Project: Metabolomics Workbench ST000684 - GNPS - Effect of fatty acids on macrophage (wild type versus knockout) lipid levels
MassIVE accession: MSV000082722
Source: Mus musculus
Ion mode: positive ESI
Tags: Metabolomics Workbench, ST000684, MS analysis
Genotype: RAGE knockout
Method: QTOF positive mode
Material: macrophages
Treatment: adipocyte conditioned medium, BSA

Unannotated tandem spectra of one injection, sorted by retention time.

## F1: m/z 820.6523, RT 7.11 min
++++ (>50%):
679.567
+++ (20-50%):
762.602
++ (5-20%):
184.073, 680.569
+ (<5%):
341.306, 761.542

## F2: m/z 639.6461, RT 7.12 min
++++ (>50%):
639.640
+++ (20-50%):
88.112, 534.524
++ (5-20%):
552.542, 604.511, 552.525
+ (<5%):
516.525, 621.583, 264.274, 264.254

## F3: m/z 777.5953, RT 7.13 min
++++ (>50%):
386.278, 385.274, 392.292, 636.543
+++ (20-50%):
393.297
++ (5-20%):
509.286, 759.551, 508.282
+ (<5%):
307.300, 294.316

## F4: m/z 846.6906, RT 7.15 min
++++ (>50%):
788.616
++ (5-20%):
184.073
+ (<5%):
789.620

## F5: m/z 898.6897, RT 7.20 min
++++ (>50%):
898.688
++ (5-20%):
811.671, 184.073
+ (<5%):
840.645

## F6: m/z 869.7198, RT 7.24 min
++++ (>50%):
811.670
++ (5-20%):
869.721, 184.073
+ (<5%):
684.603

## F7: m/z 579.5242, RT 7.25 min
++++ (>50%):
301.140
++ (5-20%):
561.564
+ (<5%):
311.263, 253.253, 302.135, 95.088, 85.102, 561.494

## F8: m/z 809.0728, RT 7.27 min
++++ (>50%):
668.572
+++ (20-50%):
184.072, 750.579, 667.565
++ (5-20%):
626.588, 654.557, 624.521, 809.080
+ (<5%):
387.299, 749.559

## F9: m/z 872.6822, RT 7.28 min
++++ (>50%):
814.635, 872.670
++ (5-20%):
184.073
+ (<5%):
815.639

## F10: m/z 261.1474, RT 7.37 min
++++ (>50%):
98.975
+++ (20-50%):
159.035, 158.997, 160.037, 141.007
++ (5-20%):
139.999, 201.072, 99.980, 201.063
+ (<5%):
57.074

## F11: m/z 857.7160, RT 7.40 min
++++ (>50%):
799.668
++ (5-20%):
184.072
+ (<5%):
672.635, 716.615, 800.673, 762.523, 799.547, 672.589, 797.643, 774.625

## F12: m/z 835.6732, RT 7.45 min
++++ (>50%):
835.661
++ (5-20%):
776.587, 748.618, 652.599
+ (<5%):
777.639, 184.073, 651.537, 776.647, 833.029, 681.588

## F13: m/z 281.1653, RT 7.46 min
++++ (>50%):
151.029, 150.027, 149.023
+++ (20-50%):
281.165
++ (5-20%):
207.091, 206.091
+ (<5%):
121.029, 122.031, 205.085, 123.034

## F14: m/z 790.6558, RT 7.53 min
++++ (>50%):
605.550, 184.073
++ (5-20%):
732.551, 185.076, 186.077, 264.270
+ (<5%):
610.594

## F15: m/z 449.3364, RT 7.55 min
++++ (>50%):
449.341, 59.062
++ (5-20%):
419.325, 428.827, 410.827, 410.329
+ (<5%):
419.841, 407.880

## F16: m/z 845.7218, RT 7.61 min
++++ (>50%):
787.669
++ (5-20%):
845.717, 184.073
+ (<5%):
788.670

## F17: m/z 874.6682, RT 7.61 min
++++ (>50%):
816.667, 874.660
++ (5-20%):
184.073, 787.660, 733.615, 815.690, 787.691
+ (<5%):
815.668

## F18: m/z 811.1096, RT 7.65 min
++++ (>50%):
752.585, 184.073, 787.669, 751.580
+++ (20-50%):
627.587, 628.592, 649.635
++ (5-20%):
750.581, 776.596, 631.622

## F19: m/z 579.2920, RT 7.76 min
++++ (>50%):
301.141
++ (5-20%):
579.294

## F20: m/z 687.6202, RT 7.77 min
++++ (>50%):
392.288, 391.286, 149.024
+++ (20-50%):
670.550, 279.161, 59.063, 280.161, 313.272
++ (5-20%):
652.534, 314.277

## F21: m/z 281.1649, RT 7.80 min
++++ (>50%):
151.028, 150.027
+++ (20-50%):
149.022, 281.165
++ (5-20%):
207.091, 206.089
+ (<5%):
121.030, 205.082, 122.031, 123.033

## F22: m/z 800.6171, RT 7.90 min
++++ (>50%):
800.626, 659.596
++ (5-20%):
184.073

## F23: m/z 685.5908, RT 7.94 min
++++ (>50%):
685.590
++ (5-20%):
391.289, 617.520, 59.063
+ (<5%):
617.493, 341.304, 623.525, 668.554, 279.157, 618.511

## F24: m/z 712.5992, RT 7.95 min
++++ (>50%):
712.603
+++ (20-50%):
367.324
++ (5-20%):
677.567, 385.278, 652.473, 695.558, 695.468
+ (<5%):
311.243, 695.587, 695.622

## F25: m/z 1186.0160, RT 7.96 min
++++ (>50%):
617.511, 1186.019
+++ (20-50%):
591.494
+ (<5%):
618.514

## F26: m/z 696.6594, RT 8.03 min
++++ (>50%):
696.662, 581.539
+++ (20-50%):
638.609
++ (5-20%):
620.621, 620.587, 679.562, 59.065, 678.619, 580.543
+ (<5%):
679.623

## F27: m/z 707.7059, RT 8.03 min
++++ (>50%):
625.520, 88.113, 630.609
+++ (20-50%):
184.073, 59.062, 602.604, 429.256, 185.077, 606.530
++ (5-20%):
367.171

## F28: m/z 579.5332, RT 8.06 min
++++ (>50%):
301.141, 579.534, 561.526
+++ (20-50%):
311.257
++ (5-20%):
337.276, 313.272
+ (<5%):
339.295, 302.147, 263.237, 562.525

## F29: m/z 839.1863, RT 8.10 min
++++ (>50%):
780.615
+++ (20-50%):
779.612, 656.622, 655.619
++ (5-20%):
654.612, 654.559, 778.620
+ (<5%):
837.685

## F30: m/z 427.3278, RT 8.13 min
++++ (>50%):
427.326
+++ (20-50%):
418.322
++ (5-20%):
162.946, 264.270, 418.827
+ (<5%):
185.116, 222.019, 265.278, 383.176, 105.027

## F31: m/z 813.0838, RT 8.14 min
++++ (>50%):
184.072, 628.540
++ (5-20%):
651.652, 341.307, 627.542, 633.642, 795.682, 632.646
+ (<5%):
627.517, 612.608

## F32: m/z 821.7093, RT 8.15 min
++++ (>50%):
821.698
++ (5-20%):
762.634, 638.644
+ (<5%):
184.072, 608.629

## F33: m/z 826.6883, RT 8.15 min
++++ (>50%):
815.701
+++ (20-50%):
826.676, 816.702, 778.608, 184.073
++ (5-20%):
654.614, 779.611, 685.608
+ (<5%):
655.622

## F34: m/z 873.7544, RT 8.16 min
++++ (>50%):
815.699
++ (5-20%):
873.749, 184.073

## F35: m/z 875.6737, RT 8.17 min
++++ (>50%):
875.672, 817.704
++ (5-20%):
816.597, 184.072, 816.708, 837.680
+ (<5%):
845.667, 838.695, 846.175, 185.077

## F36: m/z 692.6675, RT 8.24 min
++++ (>50%):
692.666
++ (5-20%):
577.517, 414.270, 59.063, 413.265
+ (<5%):
616.603, 301.142, 302.148, 657.578, 675.494

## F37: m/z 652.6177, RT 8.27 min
++++ (>50%):
617.550
+++ (20-50%):
353.306, 339.291, 634.631
++ (5-20%):
635.561, 367.320
+ (<5%):
265.268, 313.275, 325.271, 379.325

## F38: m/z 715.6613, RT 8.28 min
++++ (>50%):
698.589, 680.575, 342.300
+++ (20-50%):
341.305, 600.518, 414.308, 59.064
++ (5-20%):
606.549, 339.264, 697.666

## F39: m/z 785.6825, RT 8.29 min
++++ (>50%):
530.430, 768.662
+++ (20-50%):
512.422
++ (5-20%):
767.664, 600.507, 184.075
+ (<5%):
605.599, 750.629, 783.144, 264.270

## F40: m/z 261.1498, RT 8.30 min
++++ (>50%):
98.975, 141.004
+++ (20-50%):
139.999, 99.978, 160.002, 201.060, 159.033, 244.077, 159.001, 160.042

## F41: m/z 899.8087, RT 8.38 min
++++ (>50%):
794.682
+++ (20-50%):
812.690, 632.640, 621.532, 620.541
++ (5-20%):
302.143, 620.516, 301.138, 264.266, 88.112

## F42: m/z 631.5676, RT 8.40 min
++++ (>50%):
264.268, 265.272, 613.610
++ (5-20%):
282.279, 283.282, 601.608, 252.269, 253.271, 389.305
+ (<5%):
315.268

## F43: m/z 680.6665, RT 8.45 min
++++ (>50%):
680.667
+++ (20-50%):
663.453
++ (5-20%):
59.063, 607.392, 604.604
+ (<5%):
551.328, 495.267, 264.270, 622.615, 439.202

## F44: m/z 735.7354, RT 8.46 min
++++ (>50%):
735.735
+++ (20-50%):
88.113, 630.618
++ (5-20%):
648.631
+ (<5%):
264.269, 612.613, 184.072, 282.282, 550.490

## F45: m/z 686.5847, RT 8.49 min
++++ (>50%):
686.590
+++ (20-50%):
391.283
++ (5-20%):
149.022, 279.158
+ (<5%):
205.088, 167.034, 669.585, 604.557, 408.304, 261.145

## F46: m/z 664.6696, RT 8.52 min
++++ (>50%):
664.666
++ (5-20%):
646.645, 549.490, 608.393, 647.669, 629.539, 59.062, 496.269, 552.331
+ (<5%):
278.284

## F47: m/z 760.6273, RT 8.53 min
++++ (>50%):
184.073
+++ (20-50%):
281.050
++ (5-20%):
397.366, 506.107, 575.502, 282.052, 505.106, 283.051, 619.602, 369.336

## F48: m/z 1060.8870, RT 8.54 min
++++ (>50%):
670.608, 1060.902
++ (5-20%):
413.267
+ (<5%):
1000.672

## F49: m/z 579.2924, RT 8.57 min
++++ (>50%):
301.141
++ (5-20%):
579.292

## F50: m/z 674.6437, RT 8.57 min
++++ (>50%):
674.638, 656.632
+++ (20-50%):
657.582
++ (5-20%):
639.567, 387.289, 264.268, 638.628
+ (<5%):
313.254, 290.288, 262.253

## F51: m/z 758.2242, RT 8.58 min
++++ (>50%):
758.221
++ (5-20%):
281.051, 503.107, 429.089, 341.019, 355.070
+ (<5%):
415.040, 221.084, 147.065, 184.071

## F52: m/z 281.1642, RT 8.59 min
++++ (>50%):
151.028, 150.026
+++ (20-50%):
149.023
++ (5-20%):
281.164, 207.090, 206.086
+ (<5%):
122.032, 205.083, 123.032, 121.028

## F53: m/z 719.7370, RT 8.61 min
++++ (>50%):
719.738
+++ (20-50%):
88.113
++ (5-20%):
604.536, 578.520, 632.633, 618.618
+ (<5%):
614.623, 684.604, 184.073, 579.527

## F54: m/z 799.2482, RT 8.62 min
++++ (>50%):
799.245
+++ (20-50%):
391.280
++ (5-20%):
392.289, 184.073, 59.063, 658.586, 781.652
+ (<5%):
764.674, 149.024, 781.693

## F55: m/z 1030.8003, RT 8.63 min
++++ (>50%):
1030.791, 577.518
++ (5-20%):
651.537, 623.505
+ (<5%):
605.547, 339.289, 603.534, 1013.768, 995.775, 311.260

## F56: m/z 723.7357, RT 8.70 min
++++ (>50%):
723.734
+++ (20-50%):
706.502, 88.113
++ (5-20%):
618.619, 663.466
+ (<5%):
636.630, 663.442, 580.367, 607.393, 608.569

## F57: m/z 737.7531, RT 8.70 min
++++ (>50%):
737.747
+++ (20-50%):
702.572, 579.532, 102.129
++ (5-20%):
636.644, 552.517, 432.286, 88.114, 623.494, 720.531

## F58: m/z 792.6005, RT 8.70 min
++++ (>50%):
792.591
+++ (20-50%):
607.555
++ (5-20%):
651.533, 88.112
+ (<5%):
605.545, 606.548, 606.571, 734.573, 732.530, 184.073

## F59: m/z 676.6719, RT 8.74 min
++++ (>50%):
659.598
+++ (20-50%):
417.336, 641.583
++ (5-20%):
343.300, 419.352
+ (<5%):
391.316

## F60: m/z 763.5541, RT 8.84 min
++++ (>50%):
763.557
++ (5-20%):
578.524
+ (<5%):
59.063, 658.651, 447.326, 184.072, 88.113, 577.525, 715.568, 632.649

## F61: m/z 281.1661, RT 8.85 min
++++ (>50%):
151.028, 150.026
+++ (20-50%):
149.023, 281.165, 207.092
++ (5-20%):
206.088
+ (<5%):
205.087, 122.031, 121.029, 123.033

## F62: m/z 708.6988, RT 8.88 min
++++ (>50%):
708.697
+++ (20-50%):
59.063
++ (5-20%):
632.634
+ (<5%):
650.642, 264.266, 706.436, 614.621

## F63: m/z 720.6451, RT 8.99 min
++++ (>50%):
720.646, 685.613
+++ (20-50%):
605.550, 579.530
++ (5-20%):
703.626, 184.072, 421.365, 339.290, 423.384
+ (<5%):
337.269

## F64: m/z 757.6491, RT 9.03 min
++++ (>50%):
757.646
+ (<5%):
59.062, 675.644, 613.896, 367.246, 698.491, 574.500, 739.696, 503.097, 355.074

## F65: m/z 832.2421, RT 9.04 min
++++ (>50%):
832.242
+++ (20-50%):
355.070
++ (5-20%):
281.051
+ (<5%):
429.087, 221.083, 503.103, 341.016, 415.035, 577.129, 267.000

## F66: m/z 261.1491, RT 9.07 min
++++ (>50%):
98.976
+++ (20-50%):
99.980, 159.001, 201.067, 160.000, 140.003
++ (5-20%):
141.005, 219.094, 160.039, 201.006

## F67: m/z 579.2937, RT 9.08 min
++++ (>50%):
301.141
++ (5-20%):
579.291

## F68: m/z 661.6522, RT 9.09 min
++++ (>50%):
626.613
++ (5-20%):
643.617, 360.355, 301.141, 346.338
+ (<5%):
644.622, 563.526, 407.326, 421.372, 383.142

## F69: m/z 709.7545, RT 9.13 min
++++ (>50%):
709.751
+++ (20-50%):
88.113
++ (5-20%):
674.625, 622.650, 632.638
+ (<5%):
674.692, 59.063, 692.719, 604.627, 268.299

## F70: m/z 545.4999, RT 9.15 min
++++ (>50%):
545.505
+ (<5%):
123.116, 508.959, 472.423, 509.466, 267.115, 509.453, 527.556, 302.143, 124.121

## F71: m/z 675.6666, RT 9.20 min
++++ (>50%):
640.628
+++ (20-50%):
360.351
++ (5-20%):
642.668, 675.665, 642.286, 658.639, 642.090
+ (<5%):
641.688, 642.482, 638.589

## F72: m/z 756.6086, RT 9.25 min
++++ (>50%):
756.607
+++ (20-50%):
696.586
++ (5-20%):
337.242
+ (<5%):
397.296, 416.310, 697.483

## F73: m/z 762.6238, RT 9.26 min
++++ (>50%):
680.622, 762.619
++ (5-20%):
577.517, 702.604
+ (<5%):
519.442, 491.410, 184.073

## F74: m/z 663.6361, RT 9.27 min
++++ (>50%):
607.391, 495.264, 551.330, 645.628
+++ (20-50%):
645.673, 313.272, 439.197
++ (5-20%):
421.366, 297.334, 296.330

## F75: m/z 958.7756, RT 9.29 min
++++ (>50%):
680.620, 958.776
+++ (20-50%):
301.140
+ (<5%):
663.453

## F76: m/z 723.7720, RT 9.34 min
++++ (>50%):
723.771
+++ (20-50%):
88.113
++ (5-20%):
663.457, 636.664, 688.632
+ (<5%):
625.517, 706.710, 706.504, 705.689, 706.658

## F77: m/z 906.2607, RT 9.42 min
++++ (>50%):
906.258
++ (5-20%):
429.090, 355.070
+ (<5%):
341.019, 281.050, 221.083, 503.115, 889.235, 207.030, 369.126

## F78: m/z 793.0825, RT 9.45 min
++++ (>50%):
776.742, 652.551, 652.520, 608.564, 607.562, 606.553
+++ (20-50%):
757.763, 743.727, 776.778, 758.751

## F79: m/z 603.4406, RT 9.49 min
++++ (>50%):
603.439
++ (5-20%):
197.080
+ (<5%):
571.413, 585.423, 407.365, 163.145, 271.244, 575.459, 147.116, 325.298

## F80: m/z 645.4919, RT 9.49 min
++++ (>50%):
645.490
+++ (20-50%):
197.080
+ (<5%):
613.474, 237.115, 627.452, 501.434, 627.482, 327.315, 177.164, 211.104

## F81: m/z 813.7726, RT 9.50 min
++++ (>50%):
197.081, 796.633
+++ (20-50%):
198.084
++ (5-20%):
813.780, 778.622, 237.112, 149.132, 714.553, 764.605
+ (<5%):
600.554

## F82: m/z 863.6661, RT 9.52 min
++++ (>50%):
863.663
+ (<5%):
846.731, 69.047, 744.634, 577.520, 776.555, 803.479, 678.568, 578.515, 531.495

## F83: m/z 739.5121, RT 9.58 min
++++ (>50%):
722.475
+++ (20-50%):
721.736, 721.704, 598.463, 624.509, 686.692
++ (5-20%):
704.707, 722.672, 361.266, 522.452

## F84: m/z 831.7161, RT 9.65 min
++++ (>50%):
831.727
+ (<5%):
59.062, 355.071, 413.271, 441.297, 745.476, 724.340, 281.050, 749.648, 730.439

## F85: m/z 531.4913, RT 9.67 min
++++ (>50%):
531.486
+ (<5%):
123.116, 494.943, 495.441, 529.798

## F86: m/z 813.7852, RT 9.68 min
++++ (>50%):
813.777
++ (5-20%):
628.534, 184.072
+ (<5%):
629.550, 796.626, 197.078, 722.683, 740.682, 795.685, 207.995

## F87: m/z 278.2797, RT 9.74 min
++++ (>50%):
149.023
++ (5-20%):
205.086, 158.012
+ (<5%):
121.027, 98.976

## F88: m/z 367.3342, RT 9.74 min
++++ (>50%):
88.113
+++ (20-50%):
89.116
+ (<5%):
322.306

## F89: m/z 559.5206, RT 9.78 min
++++ (>50%):
559.520
++ (5-20%):
522.978
+ (<5%):
123.115, 523.484, 557.734, 486.460, 525.897, 439.197, 383.809, 542.151

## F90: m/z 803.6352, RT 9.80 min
++++ (>50%):
413.266, 803.629
+++ (20-50%):
521.513
++ (5-20%):
520.510, 549.548, 547.526, 546.528, 564.533
+ (<5%):
548.540, 565.529

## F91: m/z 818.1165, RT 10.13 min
++++ (>50%):
547.471
+++ (20-50%):
633.586
++ (5-20%):
801.823, 760.581, 760.607, 549.491, 184.075, 801.704, 633.557, 551.500

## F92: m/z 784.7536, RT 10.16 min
++++ (>50%):
511.463, 539.494, 510.459, 525.477, 524.476, 538.490
+++ (20-50%):
509.456, 523.472
++ (5-20%):
537.490, 553.511

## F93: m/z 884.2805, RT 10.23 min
++++ (>50%):
563.503, 611.503
+++ (20-50%):
867.745, 625.521, 537.488
++ (5-20%):
849.780, 599.504, 313.261, 551.500, 287.237

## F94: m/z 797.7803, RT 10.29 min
++++ (>50%):
524.474, 552.505, 523.470
+++ (20-50%):
551.502
++ (5-20%):
724.694
+ (<5%):
538.489, 239.237, 795.202

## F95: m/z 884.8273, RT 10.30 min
++++ (>50%):
611.559, 849.790, 625.539, 551.505, 537.521
+++ (20-50%):
563.503, 802.701, 867.783
++ (5-20%):
313.272, 867.733

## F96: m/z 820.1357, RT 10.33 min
++++ (>50%):
549.487
+++ (20-50%):
547.470
++ (5-20%):
548.511, 521.449, 575.508, 803.741
+ (<5%):
785.680, 802.828, 803.708, 802.800

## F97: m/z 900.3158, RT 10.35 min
++++ (>50%):
578.521, 579.524, 883.765, 627.525, 626.522, 601.515
+++ (20-50%):
577.516, 552.506, 629.543, 553.507

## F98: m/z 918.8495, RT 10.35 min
++++ (>50%):
614.893, 613.890, 918.843
++ (5-20%):
88.113, 612.886, 615.897

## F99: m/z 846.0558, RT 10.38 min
++++ (>50%):
575.507
+++ (20-50%):
547.482
++ (5-20%):
825.831, 547.453, 752.733, 573.491, 828.820, 548.524, 828.747, 573.529

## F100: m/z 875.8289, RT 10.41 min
++++ (>50%):
576.505, 604.537, 575.502, 602.522
+++ (20-50%):
578.521, 603.534, 577.517, 601.518, 858.763
++ (5-20%):
574.490
